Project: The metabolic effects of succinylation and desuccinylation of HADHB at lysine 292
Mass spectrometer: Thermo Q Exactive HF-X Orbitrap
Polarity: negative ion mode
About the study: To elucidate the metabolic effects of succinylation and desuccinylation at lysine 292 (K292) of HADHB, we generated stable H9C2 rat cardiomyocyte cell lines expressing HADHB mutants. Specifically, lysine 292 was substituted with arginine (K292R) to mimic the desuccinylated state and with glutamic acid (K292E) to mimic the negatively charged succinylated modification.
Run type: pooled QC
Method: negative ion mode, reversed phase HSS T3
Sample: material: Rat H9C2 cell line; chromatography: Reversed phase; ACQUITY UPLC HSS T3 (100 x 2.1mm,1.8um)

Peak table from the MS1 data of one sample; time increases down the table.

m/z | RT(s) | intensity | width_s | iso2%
720.4944 | 494 | 2.3e6 | 18 | -
464.3127 | 494 | 2.1e6 | 17 | -
627.5585 | 494 | 2.1e6 | 4 | -
700.5280 | 494 | 1.7e6 | 16 | 19
372.2753 | 494 | 1.5e6 | 9 | -
339.2884 | 494 | 1.2e6 | 5 | -
726.5436 | 494 | 1.0e6 | 16 | -
480.3094 | 494 | 8.8e5 | 15 | -
716.5243 | 494 | 7.7e5 | 16 | -
760.5298 | 494 | 7.6e5 | 8 | -
737.5353 | 494 | 5.6e5 | 19 | -
672.4907 | 494 | 4.6e5 | 11 | -
740.5224 | 494 | 4.5e5 | 12 | -
765.5301 | 495 | 6.1e5 | 17 | -
325.2731 | 495 | 5.6e5 | 6 | -
792.5570 | 495 | 5.4e5 | 18 | -
705.2226 | 496 | 1.0e6 | 4 | -
704.2282 | 496 | 8.4e5 | 4 | -
703.2160 | 496 | 1.8e6 | 5 | -
333.2796 | 496 | 1.4e6 | 5 | -
788.5229 | 496 | 5.7e5 | 16 | -
334.2825 | 496 | 5.3e5 | 4 | -
296.2577 | 497 | 1.5e6 | 3 | -
427.2980 | 498 | 4.3e6 | 6 | 10
119.0338 | 498 | 4.0e6 | 3 | -
84.0081 | 498 | 3.3e6 | 3 | -
353.3046 | 498 | 6.3e5 | 4 | -
239.0757 | 498 | 4.8e5 | 5 | -
118.0499 | 498 | 4.4e5 | 6 | -
295.2629 | 499 | 4.3e6 | 5 | -
338.2506 | 499 | 2.1e6 | 4 | -
425.2008 | 499 | 1.3e6 | 4 | -
147.0836 | 499 | 9.0e5 | 4 | -
384.2574 | 499 | 7.9e5 | 10 | -
307.2641 | 500 | 1.2e6 | 7 | -
509.4561 | 500 | 1.1e6 | 11 | -
795.5178 | 500 | 1.1e6 | 8 | -
764.5194 | 500 | 7.7e5 | 25 | -
570.4666 | 503 | 2.9e6 | 8 | 30
91.0205 | 503 | 1.7e6 | 3 | -
365.3043 | 503 | 5.4e5 | 6 | -
93.0001 | 504 | 2.4e6 | 2 | -
594.5105 | 504 | 6.3e5 | 7 | -
297.0467 | 505 | 5.5e6 | 5 | 14
489.2768 | 505 | 5.2e6 | 28 | 5
315.0738 | 505 | 4.0e6 | 5 | -
149.0088 | 505 | 3.6e6 | 5 | -
645.1315 | 505 | 2.3e6 | 5 | 79
166.0391 | 505 | 1.6e6 | 5 | -
167.0367 | 505 | 1.2e6 | 5 | -
225.0615 | 505 | 7.2e5 | 5 | -
350.3059 | 505 | 6.8e5 | 5 | -
760.5201 | 505 | 6.5e5 | 13 | 51
321.2793 | 506 | 6.9e5 | 5 | -
157.0510 | 506 | 6.0e6 | 7 | -
133.0506 | 506 | 5.5e6 | 8 | -
172.0617 | 506 | 5.3e6 | 5 | -
92.0241 | 506 | 4.7e6 | 6 | -
90.0085 | 506 | 4.1e6 | 5 | -
118.0398 | 506 | 4.0e6 | 8 | -
186.0770 | 506 | 3.9e6 | 7 | -
120.0556 | 506 | 3.9e6 | 9 | -
171.0665 | 506 | 3.6e6 | 8 | -
116.0240 | 506 | 3.4e6 | 5 | -
147.0665 | 506 | 3.4e6 | 9 | -
91.0291 | 506 | 2.9e6 | 6 | -
134.0347 | 506 | 2.8e6 | 8 | -
159.0666 | 506 | 2.7e6 | 9 | -
205.0725 | 506 | 2.6e6 | 9 | -
213.0885 | 506 | 2.6e6 | 7 | -
104.0244 | 506 | 2.6e6 | 3 | -
117.0185 | 506 | 2.3e6 | 14 | -
373.0431 | 506 | 2.3e6 | 16 | -
184.0621 | 506 | 2.2e6 | 5 | -
225.0883 | 506 | 2.1e6 | 6 | -
158.0463 | 506 | 1.8e6 | 7 | -
143.0349 | 506 | 1.6e6 | 5 | -
108.0192 | 506 | 1.5e6 | 6 | -
252.1000 | 506 | 1.5e6 | 5 | -
93.0081 | 506 | 1.3e6 | 5 | -
196.0616 | 506 | 1.2e6 | 8 | -
121.0284 | 506 | 1.1e6 | 15 | -
211.0726 | 506 | 1.1e6 | 5 | -
155.0350 | 506 | 1.1e6 | 7 | -
169.0510 | 506 | 1.1e6 | 7 | -
200.0933 | 506 | 1.0e6 | 21 | -
105.0446 | 506 | 9.9e5 | 21 | -
182.0461 | 506 | 9.8e5 | 5 | -
173.0457 | 506 | 9.7e5 | 7 | -
170.0465 | 506 | 9.0e5 | 5 | -
120.0191 | 506 | 8.8e5 | 7 | -
134.0588 | 506 | 8.6e5 | 5 | -
147.0296 | 506 | 8.0e5 | 21 | -
89.0134 | 506 | 7.9e5 | 5 | -
179.0558 | 506 | 7.6e5 | 12 | -
160.0620 | 506 | 7.3e5 | 21 | -
797.5366 | 506 | 7.1e5 | 17 | -
96.0080 | 506 | 7.1e5 | 12 | -
266.1155 | 506 | 7.0e5 | 5 | -
142.0401 | 506 | 6.9e5 | 5 | -
223.0735 | 506 | 6.8e5 | 5 | -
132.0193 | 506 | 6.8e5 | 5 | -
146.0353 | 506 | 6.5e5 | 5 | -
178.0611 | 506 | 6.3e5 | 5 | -
188.0567 | 506 | 6.3e5 | 9 | -
200.0571 | 506 | 6.1e5 | 8 | -
187.0726 | 506 | 5.9e5 | 8 | -
134.0712 | 506 | 5.8e5 | 11 | -
239.1046 | 506 | 5.7e5 | 21 | -
396.3119 | 506 | 5.5e5 | 6 | -
264.0996 | 506 | 5.2e5 | 15 | -
181.0509 | 506 | 4.9e5 | 11 | -
119.0239 | 506 | 4.5e5 | 7 | -
159.0301 | 507 | 6.3e5 | 14 | -
379.3211 | 507 | 5.7e5 | 7 | -
124.0505 | 508 | 2.3e6 | 9 | -
198.0779 | 508 | 1.9e6 | 8 | -
351.2878 | 508 | 1.5e6 | 6 | -
106.0311 | 508 | 1.1e6 | 12 | -
188.0933 | 508 | 1.0e6 | 6 | -
210.0775 | 508 | 1.0e6 | 21 | -
341.2696 | 508 | 9.9e5 | 8 | -
212.0938 | 508 | 8.7e5 | 5 | -
161.0823 | 508 | 8.6e5 | 5 | -
144.0559 | 508 | 8.4e5 | 19 | -
307.2992 | 508 | 7.2e5 | 5 | -
183.0664 | 508 | 7.1e5 | 21 | -
201.0884 | 508 | 5.3e5 | 22 | -
106.0325 | 509 | 1.0e6 | 11 | -
146.0712 | 509 | 7.7e5 | 12 | -
106.0511 | 509 | 5.1e5 | 11 | -
123.0553 | 509 | 4.8e5 | 12 | -
421.3680 | 509 | 4.8e5 | 8 | -
427.2980 | 509 | 3.9e6 | 8 | -
84.0081 | 509 | 3.0e6 | 3 | -
627.5572 | 509 | 1.5e6 | 5 | -
101.0231 | 509 | 7.6e5 | 15 | -
283.1104 | 509 | 6.0e5 | 28 | -
137.0232 | 509 | 5.5e5 | 13 | -
171.1380 | 509 | 5.1e5 | 11 | -
333.2793 | 510 | 8.4e5 | 8 | -
382.2970 | 510 | 5.5e5 | 6 | -
299.0261 | 511 | 1.4e6 | 28 | -
447.0637 | 511 | 6.0e5 | 23 | -
89.0234 | 512 | 5.2e6 | 15 | -
341.3061 | 512 | 2.8e6 | 5 | -
776.5627 | 512 | 1.2e6 | 6 | -
299.2410 | 512 | 7.7e5 | 8 | -
386.2921 | 512 | 5.2e5 | 8 | -
250.1438 | 512 | 4.4e5 | 15 | -
297.2799 | 513 | 2.6e6 | 5 | -
311.2950 | 513 | 6.7e5 | 8 | -
233.1538 | 513 | 5.8e5 | 9 | -
141.0156 | 513 | 9.5e5 | 15 | -
481.2658 | 513 | 6.8e5 | 5 | -
147.0836 | 513 | 6.4e5 | 5 | -
325.3107 | 514 | 9.2e5 | 5 | -
703.5484 | 514 | 4.5e5 | 10 | -
163.0614 | 516 | 1.8e6 | 23 | -
122.0351 | 516 | 1.7e6 | 3 | -
108.0193 | 516 | 1.4e6 | 5 | -
367.3211 | 516 | 1.0e6 | 6 | -
111.0187 | 516 | 8.7e5 | 2 | -
94.0035 | 516 | 8.6e5 | 13 | -
199.0725 | 516 | 6.6e5 | 14 | -
82.0286 | 516 | 5.8e5 | 13 | -
351.3270 | 516 | 5.3e5 | 8 | -
174.0403 | 516 | 5.0e5 | 10 | -
368.3238 | 516 | 4.4e5 | 5 | -
446.3761 | 516 | 1.5e6 | 5 | -
546.4180 | 516 | 1.1e6 | 24 | -
602.4787 | 516 | 7.6e5 | 8 | -
136.0504 | 516 | 7.0e5 | 18 | -
463.2811 | 516 | 6.2e5 | 8 | -
460.3114 | 516 | 5.5e5 | 7 | -
309.2446 | 516 | 5.2e5 | 11 | -
409.2761 | 516 | 4.9e5 | 8 | -
798.5417 | 516 | 4.9e5 | 7 | -
423.3835 | 516 | 4.7e5 | 5 | -
134.8934 | 517 | 4.1e6 | 10 | 34
348.3019 | 517 | 8.3e5 | 8 | -
156.0554 | 517 | 5.7e5 | 20 | -
406.2436 | 517 | 5.3e5 | 8 | -
571.4704 | 517 | 5.1e5 | 5 | -
327.2907 | 517 | 4.6e5 | 7 | -
343.2843 | 518 | 2.1e6 | 7 | -
383.1892 | 518 | 1.6e6 | 5 | -
431.1502 | 518 | 8.3e5 | 9 | -
790.5368 | 518 | 7.6e5 | 12 | -
375.0356 | 518 | 7.2e5 | 24 | -
744.4861 | 518 | 5.0e5 | 8 | -
144.9905 | 518 | 4.6e5 | 26 | -
731.4873 | 518 | 4.6e5 | 6 | -
356.2631 | 519 | 2.7e6 | 25 | -
297.2420 | 519 | 2.5e6 | 14 | -
474.2856 | 519 | 1.5e6 | 11 | -
766.5316 | 519 | 1.2e6 | 5 | -
377.2801 | 519 | 1.2e6 | 3 | -
418.2972 | 519 | 1.2e6 | 7 | -
282.0176 | 519 | 9.5e5 | 5 | -
529.3919 | 519 | 8.4e5 | 8 | -
575.5026 | 519 | 8.3e5 | 7 | -
495.3507 | 519 | 6.9e5 | 5 | -
761.5320 | 519 | 6.7e5 | 5 | -
557.4210 | 519 | 6.5e5 | 8 | -
680.5754 | 519 | 6.1e5 | 8 | -
146.9957 | 519 | 4.6e5 | 11 | -
301.0156 | 519 | 1.2e6 | 20 | -
625.5778 | 519 | 1.1e6 | 3 | -
329.2690 | 519 | 8.6e5 | 8 | -
575.4952 | 519 | 8.1e5 | 6 | -
429.3019 | 519 | 7.3e5 | 9 | -
795.1489 | 519 | 7.2e5 | 7 | -
796.1488 | 519 | 7.1e5 | 2 | -
326.2520 | 519 | 6.7e5 | 5 | -
225.0070 | 519 | 6.4e5 | 19 | -
187.0616 | 519 | 6.1e5 | 12 | -
682.5907 | 519 | 5.1e5 | 11 | -
743.1902 | 519 | 4.7e5 | 4 | -
719.1467 | 519 | 4.7e5 | 3 | -
401.3269 | 520 | 7.8e5 | 6 | -
103.0024 | 520 | 4.4e5 | 23 | -
90.0084 | 521 | 3.6e6 | 4 | -
171.0665 | 521 | 2.6e6 | 6 | -
205.0724 | 521 | 1.7e6 | 5 | -
395.3893 | 521 | 4.4e5 | 3 | -
130.0399 | 522 | 4.4e6 | 5 | -
132.0554 | 522 | 2.8e6 | 11 | -
92.0241 | 522 | 2.5e6 | 5 | -
159.0668 | 522 | 2.1e6 | 6 | -
121.0507 | 522 | 1.9e6 | 5 | -
148.0508 | 522 | 1.3e6 | 18 | -
252.0996 | 522 | 7.7e5 | 4 | -
174.0777 | 522 | 6.5e5 | 14 | -
146.0712 | 522 | 6.3e5 | 5 | -
227.1047 | 522 | 6.2e5 | 13 | -
175.0614 | 522 | 6.1e5 | 11 | -
84.0081 | 522 | 2.7e6 | 13 | -
94.0035 | 522 | 6.4e5 | 4 | -
120.0191 | 522 | 5.3e5 | 3 | -
473.2801 | 523 | 4.7e6 | 11 | -
297.2795 | 523 | 1.4e6 | 5 | -
720.4924 | 524 | 5.9e6 | 4 | -
795.5088 | 524 | 5.8e6 | 3 | -
793.5024 | 524 | 5.6e6 | 3 | -
821.5330 | 524 | 5.5e6 | 3 | -
112.9362 | 524 | 5.2e6 | 5 | -
367.3579 | 524 | 4.9e6 | 6 | -
134.8639 | 524 | 4.8e6 | 4 | -
287.9926 | 524 | 4.6e6 | 3 | -
721.5034 | 524 | 4.5e6 | 4 | -
538.5177 | 524 | 4.5e6 | 3 | -
719.4881 | 524 | 4.0e6 | 3 | -
132.8666 | 524 | 3.9e6 | 7 | -
736.5267 | 524 | 3.8e6 | 3 | -
474.3595 | 524 | 3.7e6 | 4 | -
574.4963 | 524 | 3.5e6 | 8 | -
726.5432 | 524 | 3.5e6 | 5 | -
797.5325 | 524 | 3.3e6 | 3 | -
716.5237 | 524 | 3.2e6 | 7 | -
760.5177 | 524 | 2.7e6 | 3 | -
817.5015 | 524 | 2.4e6 | 3 | -
865.4987 | 524 | 2.3e6 | 3 | -
444.3134 | 524 | 2.1e6 | 3 | -
799.5479 | 524 | 2.1e6 | 4 | -
796.5227 | 524 | 2.0e6 | 3 | -
698.5151 | 524 | 1.9e6 | 3 | -
421.3679 | 524 | 1.9e6 | 5 | -
224.0270 | 524 | 1.8e6 | 8 | -
85.9481 | 524 | 1.6e6 | 5 | -
791.4788 | 524 | 1.5e6 | 4 | -
769.5013 | 524 | 1.5e6 | 4 | -
734.5124 | 524 | 1.4e6 | 2 | -
136.8616 | 524 | 1.3e6 | 11 | -
743.4839 | 524 | 1.2e6 | 3 | -
311.2954 | 524 | 1.2e6 | 4 | -
805.5030 | 524 | 1.1e6 | 2 | -
83.1695 | 524 | 1.0e6 | 6 | -
393.3730 | 524 | 9.4e5 | 3 | -
96.0080 | 524 | 6.5e5 | 8 | -
299.0048 | 525 | 6.0e6 | 2 | -
742.5377 | 525 | 4.6e6 | 6 | -
316.9772 | 525 | 4.3e6 | 3 | -
436.2839 | 525 | 2.8e6 | 6 | -
398.9808 | 525 | 2.5e6 | 2 | -
478.2931 | 525 | 2.5e6 | 5 | -
318.9737 | 525 | 1.7e6 | 2 | -
390.2671 | 525 | 1.7e6 | 4 | -
446.3305 | 525 | 1.6e6 | 5 | -
379.3197 | 525 | 1.5e6 | 8 | -
151.0249 | 525 | 1.4e6 | 12 | -
462.2995 | 525 | 1.4e6 | 5 | -
762.5142 | 525 | 1.3e6 | 5 | -
459.2262 | 525 | 4.2e6 | 3 | -
410.9345 | 525 | 3.7e6 | 3 | -
408.9376 | 525 | 3.4e6 | 3 | -
582.3744 | 525 | 3.4e6 | 5 | -
412.9302 | 525 | 2.9e6 | 2 | -
291.9872 | 525 | 2.3e6 | 4 | -
297.1527 | 525 | 1.7e6 | 4 | -
146.0447 | 525 | 1.4e6 | 13 | -
211.9282 | 525 | 1.4e6 | 5 | -
374.9883 | 525 | 1.1e6 | 3 | -
568.2647 | 525 | 1.0e6 | 4 | -
293.1790 | 525 | 9.4e5 | 6 | -
564.2577 | 525 | 9.1e5 | 4 | -
814.5612 | 525 | 6.4e5 | 3 | -
315.2547 | 525 | 5.2e5 | 7 | -
763.5909 | 526 | 5.7e6 | 6 | -
78.9579 | 526 | 4.3e6 | 3 | -
269.2487 | 526 | 3.7e6 | 15 | -
210.9285 | 526 | 3.7e6 | 9 | -
164.0709 | 526 | 3.1e6 | 25 | -
842.5953 | 526 | 3.1e6 | 6 | -
744.5515 | 526 | 3.1e6 | 7 | -
764.5363 | 526 | 2.9e6 | 7 | -
840.5764 | 526 | 2.8e6 | 6 | -
868.6105 | 526 | 2.2e6 | 6 | -
789.6159 | 526 | 2.1e6 | 7 | -
687.5455 | 526 | 1.9e6 | 7 | -
866.5946 | 526 | 1.8e6 | 5 | -
570.2842 | 526 | 1.3e6 | 6 | -
740.5221 | 526 | 1.1e6 | 9 | -
714.5109 | 526 | 1.0e6 | 7 | -
871.6961 | 526 | 7.9e5 | 7 | -
207.9333 | 526 | 7.6e5 | 5 | -
554.3467 | 526 | 7.1e5 | 10 | -
145.0605 | 526 | 5.7e5 | 24 | -
202.0716 | 526 | 5.4e5 | 27 | -
792.5696 | 527 | 5.5e6 | 6 | -
844.6066 | 527 | 5.5e6 | 7 | -
846.6224 | 527 | 3.5e6 | 7 | -
184.8852 | 527 | 3.3e6 | 33 | -
249.9782 | 527 | 2.1e6 | 5 | -
129.0372 | 527 | 2.1e6 | 20 | -
183.0040 | 527 | 2.0e6 | 32 | -
804.5747 | 527 | 1.9e6 | 5 | -
417.3209 | 527 | 1.9e6 | 13 | -
778.5607 | 527 | 1.4e6 | 9 | -
461.3685 | 527 | 1.2e6 | 6 | -
830.5921 | 527 | 1.0e6 | 4 | -
689.5549 | 527 | 8.9e5 | 4 | -
257.2387 | 527 | 8.0e5 | 19 | -
186.8822 | 528 | 2.0e6 | 33 | -
725.5345 | 528 | 7.3e5 | 8 | -
113.0538 | 528 | 6.3e5 | 12 | -
380.3190 | 528 | 6.2e5 | 18 | -
196.8747 | 528 | 5.7e5 | 5 | -
94.9797 | 528 | 1.8e6 | 10 | -
389.2896 | 528 | 1.8e6 | 17 | -
88.0029 | 528 | 1.8e6 | 15 | -
240.9690 | 528 | 1.3e6 | 10 | -
194.8766 | 528 | 7.7e5 | 4 | -
218.1028 | 528 | 7.0e5 | 25 | -
267.2327 | 528 | 6.5e5 | 5 | -
271.2276 | 528 | 6.4e5 | 10 | -
133.0132 | 528 | 4.9e5 | 13 | -
346.0551 | 529 | 1.3e6 | 35 | -
279.2318 | 529 | 1.1e6 | 19 | -
137.9856 | 529 | 7.2e5 | 11 | -
828.5145 | 529 | 5.1e5 | 4 | -
103.0024 | 529 | 4.4e5 | 10 | -
799.5358 | 530 | 6.7e5 | 7 | -
244.9643 | 530 | 4.7e5 | 5 | -
170.8326 | 531 | 1.5e6 | 7 | -
168.8356 | 531 | 1.1e6 | 6 | -
115.0581 | 531 | 6.8e5 | 18 | -
253.0918 | 531 | 5.5e5 | 22 | -
242.9658 | 531 | 5.2e5 | 10 | -
201.1129 | 531 | 4.5e5 | 5 | -
180.9888 | 531 | 4.5e5 | 17 | -
172.8298 | 531 | 1.2e6 | 7 | -
255.8215 | 531 | 1.1e6 | 5 | -
115.9194 | 531 | 9.0e5 | 7 | -
141.9349 | 531 | 6.8e5 | 9 | -
174.8274 | 531 | 5.9e5 | 5 | -
237.9499 | 531 | 5.1e5 | 4 | -
197.8075 | 532 | 3.8e6 | 7 | -
199.8042 | 532 | 2.1e6 | 6 | -
192.9574 | 532 | 1.2e6 | 18 | -
136.8908 | 532 | 1.0e6 | 7 | -
257.8186 | 532 | 9.6e5 | 7 | -
199.9620 | 532 | 8.0e5 | 7 | -
194.9552 | 532 | 6.7e5 | 23 | -
178.9118 | 532 | 6.2e5 | 6 | -
611.9473 | 532 | 5.2e5 | 9 | -
243.8989 | 532 | 4.8e5 | 18 | -
177.9118 | 533 | 4.4e6 | 6 | -
195.8098 | 533 | 3.3e6 | 8 | -
134.8934 | 533 | 3.1e6 | 6 | -
153.8676 | 533 | 1.6e6 | 5 | -
179.9088 | 533 | 1.5e6 | 6 | -
155.8645 | 533 | 1.1e6 | 5 | -
174.8860 | 533 | 7.7e5 | 11 | -
221.8520 | 533 | 6.7e5 | 24 | -
156.9434 | 533 | 6.1e5 | 8 | -
236.8872 | 533 | 5.1e5 | 29 | -
146.9651 | 534 | 5.1e6 | 14 | -
99.9246 | 534 | 3.1e6 | 9 | -
529.9441 | 534 | 1.3e6 | 16 | -
